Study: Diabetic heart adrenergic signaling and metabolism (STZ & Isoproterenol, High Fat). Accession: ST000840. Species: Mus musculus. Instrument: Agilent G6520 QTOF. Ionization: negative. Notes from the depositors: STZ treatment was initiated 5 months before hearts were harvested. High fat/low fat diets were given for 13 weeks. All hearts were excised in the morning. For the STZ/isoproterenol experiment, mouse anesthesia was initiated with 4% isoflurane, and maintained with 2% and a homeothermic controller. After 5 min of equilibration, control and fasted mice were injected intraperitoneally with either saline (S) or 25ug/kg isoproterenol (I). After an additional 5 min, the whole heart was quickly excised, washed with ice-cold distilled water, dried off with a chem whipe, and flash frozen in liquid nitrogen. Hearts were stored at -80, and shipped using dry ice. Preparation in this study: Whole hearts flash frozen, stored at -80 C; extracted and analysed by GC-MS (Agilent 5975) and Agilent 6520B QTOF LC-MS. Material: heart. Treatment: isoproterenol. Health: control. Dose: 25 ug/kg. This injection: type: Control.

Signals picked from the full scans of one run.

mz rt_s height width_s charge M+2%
269.224 288 1.2e3 8 - -
943.565 288 1.0e3 35 - -
383.276 288 8.6e2 18 - -
113.015 288 7.7e2 10 - -
112.979 290 1.4e3 12 - -
198.149 290 1.1e3 20 - -
147.037 291 2.5e3 26 - -
204.076 291 1.9e3 21 - -
357.033 291 1.0e3 47 - -
109.025 291 9.0e2 12 - -
635.187 292 1.1e3 67 - -
937.974 293 9.0e2 111 - -
909.578 293 7.6e2 38 1 -
748.491 294 1.9e3 36 - -
195.130 294 1.8e3 20 - -
341.144 294 1.5e3 22 - -
189.015 295 9.7e2 49 - -
991.922 295 9.4e2 220 - -
443.116 296 1.6e3 72 - -
229.072 296 9.4e2 21 - -
208.062 296 8.8e2 64 - -
793.532 297 2.3e3 7 - -
300.078 297 8.0e2 64 - -
264.047 298 1.8e3 32 - -
359.123 298 8.2e2 5 - -
322.048 298 8.2e2 18 - -
214.053 298 7.9e2 13 - -
237.138 299 2.3e3 15 - -
772.497 301 3.7e3 32 1 -
353.329 301 1.7e3 25 1 -
751.428 301 8.0e2 8 - -
237.142 302 1.9e3 11 - -
220.137 302 1.6e3 14 - -
269.216 302 1.1e3 11 - -
822.541 302 8.3e2 26 - -
214.057 302 7.7e2 5 - -
185.145 303 2.7e3 18 - -
97.023 303 1.7e3 59 - -
343.097 303 1.4e3 34 - -
226.957 303 9.1e2 36 - -
236.095 304 2.1e3 16 - -
267.151 304 1.8e3 20 - -
848.505 304 1.1e3 6 - -
343.057 304 1.1e3 36 - -
301.079 305 8.9e2 17 - -
182.967 305 8.0e2 31 - -
89.038 306 2.8e3 58 - -
271.216 306 2.1e3 21 - -
282.070 306 1.6e3 27 - -
211.072 306 1.4e3 8 - -
365.216 306 7.8e2 17 - -
223.159 307 1.1e3 16 - -
938.967 307 9.6e2 39 - -
127.007 307 9.5e2 46 - -
168.999 308 3.3e3 38 - -
212.058 308 1.5e3 46 - -
271.094 308 1.0e3 6 - -
254.206 308 8.2e2 5 - -
457.154 308 7.8e2 16 - -
790.758 309 8.8e2 8 - -
1033.607 309 8.0e2 34 - -
98.002 310 1.9e3 37 - -
343.111 310 1.4e3 27 - -
381.112 310 1.3e3 37 - -
805.522 310 1.2e3 6 - -
1069.583 310 8.3e2 26 1 -
364.217 311 3.2e3 65 - -
213.954 311 2.5e3 13 - -
131.058 312 3.6e3 79 - -
214.053 312 1.1e3 7 - -
436.149 313 2.7e3 70 - -
216.159 314 9.9e2 10 - -
365.220 314 8.4e2 16 - -
241.081 315 1.6e3 63 - -
311.209 315 1.4e3 33 - -
1089.646 315 7.9e2 49 - -
149.038 316 1.1e3 38 - -
996.561 316 7.9e2 53 - -
212.059 317 1.5e3 9 - -
658.549 317 8.8e2 7 - -
367.345 317 8.4e2 9 - -
472.162 318 3.8e3 54 1 -
898.465 318 2.2e3 63 1 78
301.082 319 9.4e2 20 - -
452.123 319 8.7e2 59 - -
169.114 320 1.4e3 31 - -
901.461 320 8.2e2 20 1 -
269.122 320 8.1e2 6 - -
993.553 321 2.2e3 61 1 -
359.121 321 9.3e2 7 - -
822.548 322 1.0e3 25 1 -
185.108 322 8.4e2 17 - -
832.601 323 1.7e3 40 1 -
309.207 323 1.1e3 25 - -
1051.034 324 1.7e3 66 - -
301.077 324 1.2e3 21 - -
442.121 324 1.0e3 30 - -
287.149 324 9.1e2 44 - -
293.163 324 8.4e2 37 - -
1088.643 326 1.5e3 44 - -
269.221 326 8.0e2 6 - -
212.056 327 1.6e3 17 - -
170.004 327 1.2e3 19 - -
241.202 328 9.7e2 13 - -
938.604 329 2.3e3 53 - -
393.359 329 9.8e2 33 - -
474.177 330 1.1e3 55 - -
962.614 331 1.7e3 44 1 -
211.122 331 1.4e3 23 - -
421.113 331 9.9e2 35 - -
901.473 331 8.1e2 15 - -
359.107 332 1.0e3 14 - -
848.534 332 8.6e2 24 - -
305.040 333 2.3e3 41 - -
995.556 333 1.3e3 54 - -
739.512 333 8.3e2 52 - -
177.032 333 8.0e2 16 - -
738.513 334 8.8e2 72 - -
1072.603 335 3.6e3 38 - -
315.241 335 1.8e3 24 - -
241.196 336 9.3e2 15 - -
958.209 336 8.9e2 12 - -
269.069 336 2.5e3 25 - -
961.609 337 2.7e3 49 - -
349.110 337 1.2e3 17 - -
283.018 337 8.6e2 18 - -
241.081 338 1.1e3 16 - -
963.628 338 7.7e2 16 - -
1073.606 339 2.3e3 40 1 -
136.027 339 1.2e3 45 - -
304.040 339 1.0e3 19 - -
407.138 339 1.0e3 11 - -
173.109 341 1.9e3 25 - -
734.468 341 7.8e2 20 - -
737.510 342 1.6e3 100 - -
343.106 342 1.6e3 22 - -
327.017 342 1.5e3 40 - -
1108.577 342 8.2e2 26 - -
581.209 342 7.9e2 21 - -
1130.562 342 7.8e2 40 - -
108.014 343 1.2e3 36 - -
800.522 343 9.2e2 69 - -
368.348 343 8.7e2 21 - -
313.225 344 2.7e3 27 - -
168.010 344 1.4e3 19 - -
391.274 344 9.0e2 36 - -
282.239 345 2.0e3 69 - -
1001.606 345 1.3e3 47 - -
1132.662 345 1.0e3 44 - -
160.092 345 9.4e2 9 - -
367.344 346 2.4e3 52 - -
490.229 346 1.2e3 38 - -
429.165 347 1.5e3 33 - -
465.148 347 1.3e3 11 - -
769.513 347 9.9e2 27 - -
733.451 347 9.0e2 6 - -
325.019 348 3.4e3 43 1 -
464.138 348 2.0e3 28 - -
802.536 348 1.2e3 38 1 -
658.551 348 8.3e2 37 - -
486.120 349 2.0e3 29 1 41
289.046 349 1.5e3 27 - -
680.596 349 1.0e3 153 - -
810.478 349 9.6e2 28 - -
222.081 350 1.5e3 10 - -
616.449 350 1.1e3 21 - -
819.511 350 8.2e2 16 - -
271.091 351 1.4e3 41 - -
349.113 351 1.2e3 36 - -
901.500 351 7.7e2 21 - -
488.231 352 2.9e3 40 - -
466.142 352 1.1e3 33 - -
647.221 352 9.1e2 27 - -
682.567 352 8.9e2 17 - -
239.066 353 2.8e3 71 - -
161.037 353 1.4e3 57 - -
769.511 353 9.1e2 37 - -
211.070 354 2.0e3 71 - -
834.504 354 1.7e3 47 1 -
213.132 354 8.2e2 10 - -
719.442 355 3.4e3 48 1 -
198.062 355 2.9e3 56 - -
254.064 355 1.9e3 43 - -
846.593 355 1.7e3 45 - -
222.086 355 1.5e3 16 - -
823.530 355 1.2e3 42 - -
271.089 356 1.4e3 36 - -
403.343 356 9.9e2 40 - -
778.476 356 8.6e2 39 - -
751.433 357 3.5e3 46 1 -
761.545 357 3.0e3 38 1 -
892.553 358 3.8e3 52 - -
180.051 358 1.4e3 58 - -
824.527 358 1.1e3 23 - -
466.136 358 8.2e2 12 - -
217.020 359 1.4e3 33 - -
465.149 359 1.2e3 9 - -
750.452 359 9.7e2 5 - -
625.240 359 9.6e2 22 - -
847.598 359 8.9e2 72 - -
